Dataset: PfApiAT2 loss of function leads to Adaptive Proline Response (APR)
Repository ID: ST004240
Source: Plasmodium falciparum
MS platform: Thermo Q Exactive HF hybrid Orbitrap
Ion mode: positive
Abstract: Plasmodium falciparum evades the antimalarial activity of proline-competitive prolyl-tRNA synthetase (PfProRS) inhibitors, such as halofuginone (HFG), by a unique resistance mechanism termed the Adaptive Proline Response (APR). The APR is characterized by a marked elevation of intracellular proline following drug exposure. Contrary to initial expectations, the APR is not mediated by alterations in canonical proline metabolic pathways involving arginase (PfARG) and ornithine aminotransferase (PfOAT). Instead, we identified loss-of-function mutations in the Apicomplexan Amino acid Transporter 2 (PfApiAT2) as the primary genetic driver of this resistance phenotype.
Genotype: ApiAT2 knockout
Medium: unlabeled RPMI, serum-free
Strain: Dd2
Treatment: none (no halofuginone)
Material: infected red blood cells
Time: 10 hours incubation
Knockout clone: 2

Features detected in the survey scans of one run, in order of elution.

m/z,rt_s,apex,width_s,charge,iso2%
124.087,579,8.0e5,2,-,-
164.110,580,4.9e5,5,-,-
203.139,580,5.9e5,5,1,-
118.086,580,3.0e6,11,-,-
248.160,580,3.9e5,3,1,-
165.113,580,2.6e5,56,-,-
461.271,580,3.3e5,4,1,-
187.218,580,2.8e5,7,-,-
360.223,582,3.4e5,4,-,-
276.155,582,2.6e5,5,-,-
116.071,582,1.2e6,1,-,-
298.150,582,3.5e5,4,1,-
186.213,582,5.4e5,12,-,-
141.066,582,3.7e5,6,-,-
102.128,583,2.7e6,2,-,-
125.986,583,1.9e6,14,-,-
89.107,583,1.5e6,6,-,-
187.218,584,2.6e5,3,-,-
272.106,584,4.3e5,5,1,-
234.144,585,4.0e5,7,-,-
227.114,585,4.2e5,4,1,-
176.128,585,3.0e5,5,-,-
104.107,587,1.9e6,11,-,-
214.081,587,3.2e5,16,-,-
186.213,587,5.3e5,5,-,-
129.139,588,6.4e5,26,1,-
144.102,588,1.8e6,2,-,-
214.099,589,3.1e5,9,-,-
124.087,589,9.0e5,9,-,-
102.128,589,2.7e6,6,-,-
118.065,589,8.2e5,34,-,-
100.112,590,3.3e5,8,-,-
186.214,591,5.8e5,8,-,-
161.128,592,4.4e5,4,-,-
118.086,592,2.0e6,5,-,-
72.081,592,1.7e6,3,-,-
187.218,592,2.8e5,7,-,-
408.130,593,5.9e5,13,1,-
186.213,593,5.5e5,6,-,-
104.107,593,1.0e6,5,-,-
266.109,593,6.6e5,5,-,-
204.134,594,1.0e6,5,1,-
251.629,594,6.6e5,5,-,-
146.043,594,2.6e5,5,-,-
145.170,594,2.6e5,61,-,-
157.133,594,4.5e5,5,-,-
102.128,594,2.7e6,2,-,-
262.139,594,1.3e6,7,1,-
156.149,594,4.6e5,5,1,-
145.051,594,3.7e5,4,-,-
214.100,594,3.3e5,8,-,-
408.632,594,2.9e5,16,-,-
219.134,595,6.2e5,4,-,-
75.100,595,1.3e6,1,-,-
114.092,595,4.0e5,119,-,-
125.986,596,1.3e6,1,-,-
187.218,596,2.8e5,6,-,-
383.764,596,2.6e5,3,2,-
124.087,596,8.0e5,3,-,-
189.173,596,3.5e5,7,1,-
83.060,596,3.2e5,2,-,-
376.255,596,3.0e5,4,-,-
72.081,596,1.4e6,2,-,-
102.128,597,2.5e6,2,-,-
72.081,597,1.5e6,5,-,-
204.153,597,5.8e5,4,-,-
214.079,598,3.4e5,47,-,-
262.645,598,9.5e5,5,2,-
123.056,598,6.4e5,4,-,-
100.112,598,3.1e5,12,-,-
239.139,598,7.9e5,5,-,-
102.128,599,2.6e6,3,-,-
75.100,599,1.3e6,2,1,-
171.149,599,8.9e5,7,-,-
214.098,599,3.2e5,22,-,-
337.678,600,6.0e5,5,2,-
212.121,600,6.1e5,4,2,-
275.207,600,7.4e5,4,1,-
102.128,601,2.8e6,3,-,-
72.081,601,1.6e6,7,-,-
125.986,601,1.6e6,9,-,-
123.056,601,7.2e5,13,-,-
362.758,601,6.4e5,4,2,-
171.149,601,1.1e6,2,1,-
200.176,602,9.7e5,6,1,-
104.107,602,1.2e6,13,-,-
171.149,602,7.9e5,3,-,-
187.218,603,2.8e5,2,-,-
116.071,604,9.2e5,4,-,-
186.213,604,5.5e5,10,-,-
75.100,605,1.4e6,4,-,-
223.634,605,9.0e5,4,2,-
446.260,605,2.7e5,3,1,-
102.128,607,2.6e6,5,-,-
187.218,607,2.8e5,3,-,-
244.111,607,7.1e5,4,1,-
72.081,608,1.3e6,4,-,-
144.982,608,6.2e5,59,-,-
116.071,608,7.5e5,2,-,-
124.087,609,7.3e5,10,-,-
186.213,609,5.5e5,9,-,-
214.079,609,3.1e5,15,-,-
100.112,610,3.1e5,3,-,-
75.100,611,1.4e6,2,-,-
72.081,611,1.2e6,1,-,-
116.071,611,7.7e5,3,-,-
102.128,612,2.5e6,5,-,-
215.618,612,2.3e6,4,1,-
75.100,612,1.4e6,4,-,-
186.232,612,4.7e5,1,-,-
83.060,613,3.8e5,71,-,-
187.218,613,2.6e5,2,-,-
430.229,613,6.8e5,4,1,-
324.212,613,4.8e5,13,-,-
216.120,613,4.5e5,3,2,-
75.100,614,1.2e6,1,-,-
72.081,614,1.1e6,3,-,-
309.228,614,8.8e5,4,-,-
362.758,614,4.0e5,5,2,-
100.112,614,3.2e5,11,-,-
186.215,614,4.5e5,5,-,-
102.128,615,2.5e6,1,-,-
253.129,615,7.3e5,4,-,-
104.107,615,2.9e6,2,1,-
118.086,615,2.3e6,38,-,-
90.977,615,6.0e5,1,-,-
226.951,615,5.3e5,1,-,-
70.065,615,2.6e5,3,-,-
72.081,616,1.2e6,4,-,-
239.106,616,1.2e6,4,1,3
141.958,616,1.1e6,2,-,-
182.985,616,9.0e5,3,-,-
159.969,616,5.1e5,2,-,-
147.113,617,3.3e5,5,-,-
187.218,617,2.6e5,5,-,-
102.128,617,2.6e6,4,-,-
122.587,617,9.5e5,4,-,-
266.147,617,5.6e5,4,1,-
70.065,617,3.1e5,3,-,-
186.213,618,5.6e5,9,-,-
293.233,618,2.7e5,6,1,-
124.087,618,7.3e5,9,-,-
240.632,618,2.8e5,5,-,-
72.081,619,1.0e6,3,-,-
256.850,619,3.6e5,4,-,-
384.771,620,1.0e6,5,2,-
355.154,621,3.3e6,7,1,5
186.213,621,5.7e5,10,-,-
250.093,621,3.1e5,7,-,-
186.215,622,5.6e5,3,-,-
214.081,622,3.6e5,6,-,-
162.112,622,8.4e5,5,-,-
298.096,622,2.7e5,8,-,-
102.128,623,2.5e6,3,-,-
188.115,623,8.4e5,5,-,-
320.078,623,2.9e5,7,-,-
118.065,623,7.1e5,7,-,-
375.223,623,3.3e5,4,-,-
399.144,623,2.7e6,7,1,-
156.149,623,7.8e5,6,1,-
72.081,624,9.3e5,5,-,-
102.128,625,2.6e6,3,-,-
118.065,625,7.3e5,2,-,-
259.249,625,2.6e5,7,-,-
186.213,626,5.9e5,3,-,-
118.065,626,7.1e5,2,-,-
124.087,626,7.0e5,1,-,-
129.139,627,7.6e5,31,-,-
131.162,627,6.5e5,40,-,-
186.230,627,6.3e5,160,-,-
100.112,627,3.1e5,7,-,-
175.144,627,1.4e6,5,-,-
102.128,628,2.6e6,2,-,-
186.213,628,5.6e5,7,-,-
252.144,629,3.3e5,5,-,-
187.218,629,2.8e5,2,-,-
351.205,629,7.0e5,4,-,-
154.134,631,1.5e6,4,1,-
220.105,631,1.3e6,6,1,-
236.079,631,1.3e6,6,1,7
257.172,631,4.3e5,5,-,-
187.218,631,3.2e5,4,-,-
278.207,631,2.7e5,5,-,-
102.128,631,2.5e6,5,-,-
124.087,632,7.1e5,3,-,-
113.108,634,2.0e6,4,-,-
118.086,634,1.8e6,15,-,-
186.214,634,5.6e5,7,-,-
384.771,634,1.5e6,5,-,-
116.071,634,6.9e5,3,-,-
256.850,635,3.3e5,5,3,-
385.273,635,7.2e5,4,2,-
104.107,635,2.4e6,1,1,-
113.108,635,1.8e6,1,1,-
112.112,635,1.4e6,2,-,-
116.071,635,8.6e5,36,-,-
125.986,636,1.4e6,28,1,-
247.212,636,1.2e6,6,1,-
118.065,636,7.6e5,10,-,-
186.213,636,5.9e5,3,-,-
